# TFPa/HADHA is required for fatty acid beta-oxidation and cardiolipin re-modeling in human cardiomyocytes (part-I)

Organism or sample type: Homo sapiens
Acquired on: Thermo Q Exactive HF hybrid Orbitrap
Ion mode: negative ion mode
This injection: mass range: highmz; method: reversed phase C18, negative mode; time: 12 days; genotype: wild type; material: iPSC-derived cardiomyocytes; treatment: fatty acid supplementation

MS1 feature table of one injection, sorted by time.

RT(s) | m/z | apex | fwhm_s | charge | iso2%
286 | 1581.121 | 1.8e4 | 3 | 1 | 74
286 | 1629.111 | 1.8e4 | 2 | - | -
286 | 1519.158 | 2.0e4 | 1 | 1 | -
287 | 1380.002 | 2.3e4 | 9 | - | -
287 | 1585.126 | 1.8e4 | 2 | 1 | -
287 | 1590.081 | 1.0e5 | 3 | 1 | 83
287 | 1498.065 | 1.0e5 | 2 | 1 | 68
287 | 1526.092 | 7.0e4 | 2 | - | -
287 | 1604.119 | 6.1e4 | 2 | 1 | 73
287 | 1723.096 | 4.2e4 | 2 | - | -
287 | 1607.092 | 3.3e4 | 2 | - | -
287 | 1750.116 | 2.9e4 | 2 | - | -
287 | 1582.032 | 2.8e4 | 2 | 1 | 54
287 | 1673.076 | 2.7e4 | 3 | 1 | -
287 | 1579.096 | 2.6e4 | 5 | - | -
287 | 1625.109 | 2.4e4 | 1 | - | -
287 | 1699.076 | 2.2e4 | 2 | - | -
287 | 1965.331 | 2.1e4 | 5 | - | -
287 | 1635.131 | 1.7e4 | 1 | - | -
287 | 1562.062 | 2.0e4 | 1 | - | -
287 | 1727.131 | 1.3e5 | 2 | 1 | 47
287 | 1991.343 | 7.2e4 | 2 | 1 | 84
287 | 1341.803 | 5.1e4 | 2 | 1 | 39
287 | 1724.098 | 4.1e4 | 2 | 1 | -
287 | 1675.092 | 3.8e4 | 2 | 1 | 102
287 | 1687.106 | 3.3e4 | 2 | 1 | 72
287 | 1749.111 | 3.3e4 | 2 | - | -
287 | 1652.098 | 3.2e4 | 3 | 1 | -
287 | 1616.144 | 2.3e4 | 2 | 1 | -
287 | 1700.088 | 2.1e4 | 2 | - | -
287 | 1379.015 | 1.9e4 | 4 | - | -
287 | 1713.120 | 1.7e4 | 2 | 1 | 74
287 | 1721.159 | 1.7e4 | 2 | - | -
287 | 1706.088 | 1.6e4 | 1 | - | -
287 | 1569.087 | 1.1e5 | 3 | - | -
287 | 1452.042 | 9.3e4 | 2 | 1 | 49
287 | 1776.137 | 9.0e4 | 1 | 1 | 76
287 | 1802.153 | 8.8e4 | 1 | 1 | 64
287 | 1494.049 | 7.2e4 | 2 | 1 | -
287 | 1599.146 | 3.3e4 | 2 | - | -
287 | 1798.118 | 3.2e4 | 1 | 1 | 63
287 | 1828.168 | 3.2e4 | 1 | 1 | 57
287 | 1534.038 | 3.1e4 | 1 | 1 | 58
287 | 1824.134 | 2.9e4 | 1 | 1 | 74
287 | 1661.100 | 2.8e4 | 2 | 1 | -
287 | 1657.081 | 2.7e4 | 1 | 1 | 104
287 | 1521.067 | 2.5e4 | 3 | - | -
287 | 1405.027 | 2.1e4 | 3 | 1 | 44
287 | 1611.072 | 2.0e4 | 1 | 1 | -
287 | 1631.055 | 1.7e4 | 2 | 1 | 92
287 | 1554.100 | 1.7e4 | 3 | - | -
288 | 1635.085 | 3.5e4 | 2 | 1 | 84
288 | 1640.109 | 8.3e4 | 2 | 1 | -
288 | 1548.082 | 8.0e4 | 3 | 1 | 70
288 | 1654.125 | 6.4e4 | 3 | 1 | -
288 | 1751.129 | 5.9e4 | 2 | 1 | 69
288 | 1737.123 | 2.0e4 | 2 | 1 | 68
288 | 1577.107 | 3.4e4 | 1 | - | -
289 | 1495.145 | 4.8e4 | 5 | - | -
289 | 1455.047 | 3.2e4 | 6 | - | -
289 | 1441.468 | 2.7e4 | 2 | 2 | -
290 | 1690.124 | 1.3e5 | 5 | - | -
290 | 1598.095 | 9.8e4 | 2 | 1 | 78
290 | 1531.141 | 7.0e4 | 4 | 1 | 53
290 | 1969.390 | 6.7e4 | 4 | - | -
290 | 1621.881 | 3.6e4 | 3 | 1 | -
290 | 1496.148 | 3.5e4 | 4 | 1 | -
290 | 1621.934 | 2.5e4 | 1 | 1 | -
290 | 1477.026 | 2.4e4 | 3 | - | -
290 | 1780.133 | 2.3e4 | 4 | 1 | 62
290 | 1227.749 | 1.8e4 | 2 | 1 | 76
290 | 1708.138 | 1.7e4 | 2 | - | -
290 | 1628.148 | 3.7e4 | 3 | 1 | -
290 | 1456.047 | 2.8e4 | 6 | - | -
290 | 1624.393 | 2.3e4 | 2 | - | -
290 | 1255.994 | 1.6e4 | 2 | 1 | -
291 | 1622.388 | 4.0e4 | 4 | 1 | -
291 | 1622.339 | 3.3e4 | 3 | 1 | 75
291 | 1592.110 | 8.4e4 | 4 | - | -
291 | 1943.902 | 8.2e4 | 3 | 2 | -
291 | 1591.116 | 3.9e4 | 3 | - | -
291 | 1919.396 | 3.3e4 | 4 | - | -
291 | 1552.628 | 1.8e4 | 3 | 2 | -
291 | 1566.613 | 2.0e4 | 2 | 1 | -
292 | 1591.621 | 7.0e4 | 2 | 1 | 18
292 | 1554.127 | 2.7e4 | 2 | - | -
292 | 1956.890 | 1.3e5 | 3 | 2 | -
292 | 1931.891 | 4.0e4 | 4 | 2 | -
292 | 1567.118 | 2.8e4 | 2 | - | -
292 | 1969.895 | 7.6e4 | 4 | - | -
292 | 1543.153 | 5.0e4 | 3 | 1 | -
292 | 1919.900 | 3.5e4 | 3 | - | -
292 | 1994.904 | 4.8e4 | 2 | 2 | -
292 | 1970.397 | 1.3e5 | 3 | 2 | -
292 | 1642.106 | 1.3e5 | 2 | 1 | 62
292 | 1933.388 | 6.8e4 | 3 | - | -
293 | 1678.124 | 1.1e5 | 2 | 1 | -
293 | 1945.397 | 9.1e4 | 3 | - | -
293 | 1945.897 | 8.2e4 | 4 | - | -
293 | 1540.140 | 7.7e4 | 2 | 1 | 39
